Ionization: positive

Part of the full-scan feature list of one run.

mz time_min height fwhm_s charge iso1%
241.884 0.08 1.4e1 11 - -
114.973 0.12 1.2e1 4 - -
143.964 0.18 2.2e1 2 - -
114.969 0.19 1.2e1 4 - -
135.944 0.19 1.7e1 12 - -
128.955 0.20 4.1e1 5 - -
145.932 0.20 3.4e1 16 - -
118.946 0.20 1.3e1 4 - -
113.966 0.27 4.7e1 30 - -
117.936 0.28 3.1e1 31 - -
142.969 0.29 1.2e1 5 - -
145.937 0.30 3.3e1 4 - -
114.075 0.31 1.2e1 2 - -
118.943 0.33 1.8e1 6 - -
128.952 0.37 4.4e1 10 - -
182.965 0.40 1.2e1 4 - -
128.949 0.41 3.7e1 7 1 8
118.943 0.52 1.8e1 13 - -
114.968 0.52 1.5e1 10 - -
135.944 0.61 1.8e1 5 - -
128.952 0.63 4.2e1 13 - -
118.947 0.66 1.6e1 4 - -
129.138 0.68 1.5e1 4 - -
242.004 0.69 2.3e1 4 - -
127.027 0.69 1.2e1 4 - -
129.032 0.70 6.5e1 4 - -
256.943 0.70 4.5e1 3 - -
149.955 0.70 4.2e1 3 - -
105.006 0.70 3.9e1 2 - -
115.992 0.70 3.9e1 4 - -
613.871 0.70 3.0e1 3 - -
130.021 0.70 2.6e1 4 - -
422.866 0.70 1.8e1 2 - -
301.897 0.71 4.8e1 4 - -
263.936 0.71 4.7e1 3 - -
411.924 0.71 4.4e1 4 - -
133.002 0.71 4.3e1 4 - -
701.787 0.71 4.2e1 3 - -
443.866 0.71 3.5e1 3 - -
110.264 0.71 3.4e1 2 - -
116.990 0.71 3.1e1 4 - -
481.853 0.71 3.1e1 3 - -
452.898 0.71 3.1e1 4 - -
298.943 0.71 2.6e1 3 - -
297.942 0.71 2.5e1 4 - -
387.872 0.71 1.5e1 3 - -
110.309 0.71 1.4e1 2 - -
513.805 0.71 1.4e1 3 - -
153.945 0.71 1.3e1 4 - -
412.919 0.72 5.5e1 4 - -
215.916 0.72 5.5e1 4 - -
265.931 0.72 3.8e1 3 - -
702.781 0.72 3.4e1 3 - -
123.040 0.72 3.4e1 3 - -
557.858 0.72 2.9e1 4 - -
145.945 0.72 2.2e1 4 - -
216.920 0.72 1.8e1 3 - -
105.965 0.72 1.7e1 3 - -
100.024 0.73 4.6e1 4 - -
117.946 0.73 4.3e1 5 - -
266.928 0.73 1.4e1 3 - -
222.909 0.74 4.5e1 4 - -
428.820 0.77 6.8e1 3 - -
1184.462 0.78 6.7e1 3 - -
360.830 0.78 6.2e1 4 - -
1102.482 0.79 6.8e1 3 - -
1046.502 0.79 5.5e1 3 - -
1252.436 0.79 4.5e1 3 - -
1502.317 0.79 3.7e1 2 - -
1038.491 0.79 7.0e1 2 - -
1074.500 0.79 5.6e1 3 - -
1132.463 0.79 4.9e1 3 - -
312.824 0.83 4.8e1 4 - -
329.000 0.83 4.6e1 4 - -
456.900 0.83 4.5e1 2 - -
131.055 0.84 6.3e1 5 - -
158.920 0.84 2.4e1 5 - -
120.065 0.85 6.8e1 3 - -
247.059 0.86 5.1e1 3 - -
127.040 0.87 6.4e1 4 - -
177.064 0.87 5.0e1 3 - -
285.015 0.87 4.2e1 4 - -
176.105 0.87 3.1e1 5 - -
116.040 0.89 2.5e1 3 - -
439.143 0.90 6.2e1 3 - -
265.017 0.91 5.7e1 3 - -
106.048 0.92 2.9e1 5 - -
134.082 0.92 1.6e1 5 - -
1227.366 0.93 3.8e1 3 - -
225.014 0.93 2.9e1 6 - -
364.068 0.94 6.9e1 3 - -
1027.350 0.94 6.3e1 2 - -
115.039 0.94 5.4e1 4 - -
900.204 0.94 4.6e1 3 - -
603.159 0.94 4.2e1 3 - -
1407.930 0.94 2.0e1 4 - -
143.035 0.94 1.5e1 5 - -
690.203 0.95 4.6e1 3 - -
1049.303 0.95 4.1e1 3 - -
1054.810 0.95 2.9e1 2 - -
867.780 0.95 2.6e1 3 - -
112.053 0.95 2.2e1 4 - -
133.057 0.95 1.8e1 6 - -
1397.412 0.95 1.6e1 3 - -
793.227 0.95 1.2e1 3 - -
1407.414 0.96 6.6e1 4 - -
514.124 0.96 4.7e1 3 - -
1054.317 0.96 4.7e1 2 - -
307.100 0.96 4.4e1 4 - -
885.242 0.96 3.9e1 4 - -
1570.468 0.96 2.0e1 3 - -
1391.434 0.96 1.9e1 3 - -
150.073 0.96 1.8e1 3 - -
725.187 0.96 5.3e1 3 - -
367.102 0.96 4.4e1 3 - -
414.044 0.96 4.4e1 6 - -
708.229 0.96 4.3e1 4 - -
541.643 0.96 3.9e1 4 - -
462.179 0.96 3.2e1 3 - -
713.698 0.96 2.4e1 3 - -
152.057 0.96 2.1e1 4 - -
414.051 0.97 4.4e1 5 - -
385.095 0.97 2.5e1 4 - -
1544.343 0.97 2.2e1 3 - -
776.113 0.98 4.1e1 4 - -
525.660 0.98 2.6e1 5 - -
116.033 0.98 1.3e1 10 - -
836.124 0.99 7.3e1 8 - -
859.124 0.99 5.8e1 5 - -
382.882 0.99 1.3e1 3 - -
775.117 1.00 2.7e1 3 - -
874.090 1.00 2.6e1 3 - -
354.104 1.00 2.1e1 4 - -
643.163 1.01 3.1e1 3 - -
306.007 1.01 2.5e1 12 - -
261.042 1.01 6.8e1 4 - -
517.004 1.02 6.5e1 6 - -
838.126 1.02 2.3e1 6 - -
225.019 1.02 2.2e1 4 - -
219.025 1.02 1.3e1 6 - -
561.037 1.02 1.2e1 4 - -
602.083 1.02 1.2e1 6 - -
275.993 1.04 6.5e1 13 - -
322.086 1.04 3.2e1 9 - -
495.014 1.05 5.5e1 5 - -
591.992 1.05 1.5e1 4 - -
139.033 1.07 1.5e1 3 - -
277.030 1.07 6.9e1 11 - -
189.040 1.07 3.2e1 5 - -
143.032 1.07 1.8e1 6 - -
148.058 1.08 7.2e1 4 - -
322.970 1.08 1.6e1 6 - -
141.962 1.09 2.2e1 7 - -
129.016 1.10 1.6e1 9 - -
113.961 1.11 1.6e1 9 - -
348.073 1.12 3.5e1 6 - -
225.014 1.12 1.2e1 5 - -
205.951 1.12 3.7e1 5 - -
130.050 1.13 6.5e1 11 - -
157.012 1.13 3.4e1 19 - -
460.208 1.13 2.4e1 5 - -
143.035 1.13 1.6e1 5 - -
264.017 1.13 1.6e1 4 - -
139.038 1.14 4.4e1 5 - -
396.036 1.14 4.2e1 5 - -
231.973 1.14 1.6e1 4 - -
148.061 1.16 6.7e1 12 - -
383.074 1.17 5.4e1 3 - -
325.042 1.17 4.6e1 4 - -
115.041 1.17 2.6e1 10 - -
247.042 1.18 4.3e1 5 - -
147.075 1.18 3.7e1 4 - -
276.118 1.18 3.5e1 6 - -
397.031 1.18 1.7e1 5 - -
102.055 1.18 1.5e1 7 - -
143.034 1.19 2.3e1 5 - -
275.989 1.21 5.4e1 6 - -
158.966 1.21 3.0e1 5 - -
130.965 1.21 1.8e1 7 - -
117.934 1.22 1.2e1 5 - -
138.058 1.23 2.3e1 9 - -
247.047 1.23 3.0e1 6 - -
277.102 1.24 5.5e1 5 - -
134.045 1.24 1.7e1 3 - -
113.964 1.25 2.5e1 12 - -
494.006 1.25 1.5e1 10 - -
127.038 1.26 3.4e1 10 - -
152.057 1.26 2.7e1 4 - -
145.971 1.28 1.6e1 3 - -
114.970 1.29 1.8e1 4 - -
259.968 1.29 1.5e1 4 - -
308.087 1.30 3.5e1 3 - -
136.061 1.31 6.3e1 3 - -
350.071 1.32 3.3e1 3 - -
261.049 1.33 2.8e1 7 - -
322.084 1.34 2.9e1 4 - -
229.156 1.35 1.1e1 7 - -
275.985 1.37 2.2e1 3 - -
303.974 1.39 1.3e1 7 - -
322.089 1.40 3.6e1 3 - -
365.103 1.40 3.1e1 4 - -
435.952 1.40 2.5e1 4 - -
283.953 1.40 1.9e1 5 - -
407.993 1.40 1.3e1 5 - -
246.988 1.41 2.8e1 5 - -
145.015 1.41 1.8e1 7 - -
127.039 1.41 1.7e1 3 - -
123.057 1.42 1.8e1 3 - -
138.058 1.42 1.2e1 4 - -
465.975 1.43 3.7e1 3 - -
104.052 1.43 3.5e1 5 - -
417.936 1.43 2.1e1 4 - -
189.036 1.44 2.2e1 4 - -
308.096 1.45 2.1e1 4 - -
463.979 1.46 1.6e1 3 - -
117.944 1.46 1.2e1 4 - -
125.024 1.48 4.8e1 6 - -
113.963 1.48 2.1e1 4 - -
147.074 1.48 1.4e1 3 - -
222.059 1.49 7.1e1 5 - -
227.019 1.49 6.1e1 5 - -
141.015 1.49 5.5e1 5 - -
125.021 1.49 5.0e1 5 - -
143.035 1.49 5.0e1 5 - -
462.981 1.49 4.5e1 3 - -
189.037 1.49 2.4e1 4 - -
148.060 1.49 1.9e1 6 - -
222.064 1.50 5.9e1 6 - -
405.984 1.50 5.1e1 3 - -
322.085 1.50 4.4e1 7 - -
141.022 1.50 4.2e1 4 - -
123.007 1.50 1.8e1 3 - -
157.011 1.51 4.6e1 5 - -
111.009 1.51 5.6e1 4 - -
147.029 1.51 4.0e1 3 - -
335.948 1.51 3.3e1 3 - -
187.108 1.51 2.1e1 3 - -
588.056 1.51 1.8e1 4 - -
337.593 1.52 4.3e1 3 - -
406.145 1.52 3.9e1 5 - -
215.015 1.52 3.8e1 6 - -
175.024 1.52 3.4e1 5 - -
291.956 1.52 2.4e1 7 - -
589.052 1.52 1.7e1 4 - -
348.076 1.53 3.2e1 5 - -
229.154 1.54 7.1e1 4 - -
261.048 1.55 2.2e1 6 - -
170.081 1.57 1.6e1 5 - -
127.040 1.57 1.5e1 8 - -
158.960 1.59 5.4e1 11 - -
396.031 1.59 1.4e1 7 - -
158.965 1.60 4.9e1 6 - -
381.085 1.60 3.1e1 3 - -
113.963 1.60 2.8e1 5 - -
148.062 1.60 1.2e1 3 - -
256.129 1.62 4.1e1 6 - -
128.953 1.62 3.3e1 18 - -
381.078 1.63 2.3e1 3 - -
228.967 1.64 4.4e1 6 - -
113.967 1.65 2.5e1 3 - -
114.968 1.65 1.4e1 3 - -
130.965 1.67 2.9e1 4 - -
275.991 1.67 2.8e1 2 - -
166.062 1.68 3.2e1 4 - -
127.038 1.68 1.5e1 13 - -
186.950 1.69 1.2e1 5 - -
113.963 1.70 2.9e1 5 - -
130.969 1.71 3.0e1 15 - -
322.089 1.73 5.8e1 5 - -
143.035 1.73 1.7e1 6 - -
121.065 1.76 3.1e1 9 - -
141.959 1.77 6.2e1 39 - -
145.928 1.77 1.8e1 5 - -
143.957 1.77 1.6e1 8 - -
117.934 1.78 1.3e1 5 - -
166.057 1.78 3.7e1 3 - -
128.951 1.79 2.6e1 4 - -
114.072 1.79 1.3e1 8 - -
290.572 1.80 2.9e1 3 - -
172.056 1.80 2.3e1 4 - -
697.093 1.80 1.2e1 4 - -
645.179 1.81 3.6e1 3 - -
313.568 1.81 2.3e1 5 - -
697.078 1.81 1.4e1 4 - -
148.063 1.81 1.4e1 4 - -
538.117 1.82 4.7e1 4 - -
635.198 1.83 2.7e1 4 - -
115.039 1.83 1.6e1 4 - -
113.032 1.84 6.7e1 4 - -
186.954 1.84 1.3e1 6 - -
229.155 1.86 7.1e1 4 - -
538.127 1.87 6.5e1 4 - -
486.107 1.87 3.2e1 3 - -
409.080 1.87 3.0e1 3 - -
298.082 1.87 1.2e1 4 - -
298.567 1.88 7.0e1 4 2 32
259.049 1.88 3.3e1 4 - -
361.002 1.88 2.9e1 4 - -
308.578 1.88 2.9e1 3 - -
275.010 1.88 2.3e1 5 - -
334.038 1.88 2.3e1 6 - -
242.563 1.88 1.9e1 2 - -
189.955 1.89 4.3e1 4 - -
269.566 1.89 3.3e1 4 - -
148.056 1.89 1.6e1 7 - -
259.044 1.89 4.5e1 3 - -
152.057 1.89 3.2e1 3 - -
213.981 1.89 2.7e1 3 - -
241.155 1.90 5.3e1 10 - -
159.025 1.90 3.1e1 5 - -
322.088 1.91 3.3e1 5 - -
159.030 1.92 3.8e1 7 - -
142.049 1.92 1.8e1 4 - -
158.962 1.93 6.9e1 15 - -
229.157 1.93 4.5e1 11 - -
169.008 1.93 2.8e1 3 - -
252.065 1.95 1.4e1 3 - -
121.065 1.97 4.0e1 2 - -
307.567 1.98 1.3e1 4 - -
128.950 2.00 4.3e1 8 - -
191.100 2.01 1.5e1 2 - -
233.145 2.02 2.9e1 3 - -
116.071 2.03 3.4e1 5 - -
186.075 2.06 2.0e1 4 - -
113.965 2.07 5.6e1 24 - -
117.938 2.08 1.4e1 7 - -
111.020 2.11 1.3e1 12 - -
145.931 2.11 1.5e1 5 - -
114.973 2.11 1.3e1 6 - -
186.958 2.12 2.4e1 5 - -
308.085 2.12 1.2e1 5 - -
275.109 2.14 4.5e1 2 - -
253.114 2.14 1.2e1 4 - -
261.142 2.18 5.3e1 3 - -
481.112 2.19 4.0e1 3 - -
186.958 2.19 2.8e1 4 - -
130.966 2.20 4.7e1 22 - -
112.957 2.20 1.5e1 5 - -
275.103 2.20 1.3e1 3 - -
114.077 2.22 1.3e1 3 - -
114.970 2.24 1.7e1 7 - -
117.934 2.25 1.6e1 4 - -
145.926 2.25 1.5e1 5 - -
203.137 2.26 4.6e1 4 - -
160.077 2.27 5.7e1 2 - -
186.955 2.27 3.2e1 8 - -
351.099 2.27 1.5e1 3 - -
538.127 2.30 4.7e1 3 - -
128.952 2.30 4.3e1 7 - -
114.073 2.30 1.2e1 7 - -
356.026 2.31 2.2e1 3 - -
130.964 2.32 5.3e1 10 - -
189.124 2.33 2.8e1 3 - -
283.126 2.34 3.9e1 3 - -
141.962 2.34 3.8e1 3 - -
111.017 2.35 1.5e1 9 - -
271.072 2.38 2.1e1 2 - -
114.967 2.39 1.8e1 11 - -
179.049 2.41 2.2e1 9 - -
321.095 2.43 2.1e1 3 - -
113.964 2.44 5.6e1 16 - -
247.128 2.47 5.5e1 3 - -
114.972 2.49 1.4e1 4 - -
111.018 2.49 1.5e1 6 - -
247.965 2.51 5.5e1 4 - -
245.981 2.52 1.4e1 3 - -
116.068 2.52 1.3e1 2 - -
121.084 2.55 6.6e1 3 - -
131.051 2.55 3.9e1 4 - -
137.060 2.59 5.9e1 2 - -
179.070 2.60 2.0e1 4 - -
338.099 2.60 4.3e1 5 - -
186.956 2.60 2.6e1 23 - -
158.001 2.60 1.2e1 3 - -
434.163 2.61 6.3e1 3 - -
368.103 2.62 4.4e1 3 - -
384.113 2.64 7.3e1 4 - -
130.967 2.64 6.3e1 24 - -
422.156 2.65 4.6e1 3 - -
157.139 2.65 1.4e1 5 - -
261.041 2.67 4.6e1 3 - -
123.046 2.68 2.9e1 3 - -
422.159 2.71 6.4e1 2 - -
405.155 2.72 4.8e1 3 - -
173.131 2.72 2.1e1 3 - -
186.959 2.75 3.6e1 6 - -
115.964 2.76 1.3e1 7 - -
158.078 2.77 1.2e1 3 - -
159.027 2.79 4.9e1 7 - -
186.956 2.79 2.8e1 4 - -
156.966 2.81 1.3e1 3 - -
113.966 2.83 4.5e1 2 - -
114.974 2.83 1.3e1 10 - -
132.101 2.86 1.4e1 4 - -
128.949 2.87 5.2e1 3 - -
363.163 2.91 3.7e1 3 - -
111.983 2.93 1.3e1 12 - -
135.099 2.94 3.3e1 4 - -
235.054 2.98 2.1e1 6 - -
141.956 2.99 4.2e1 4 - -
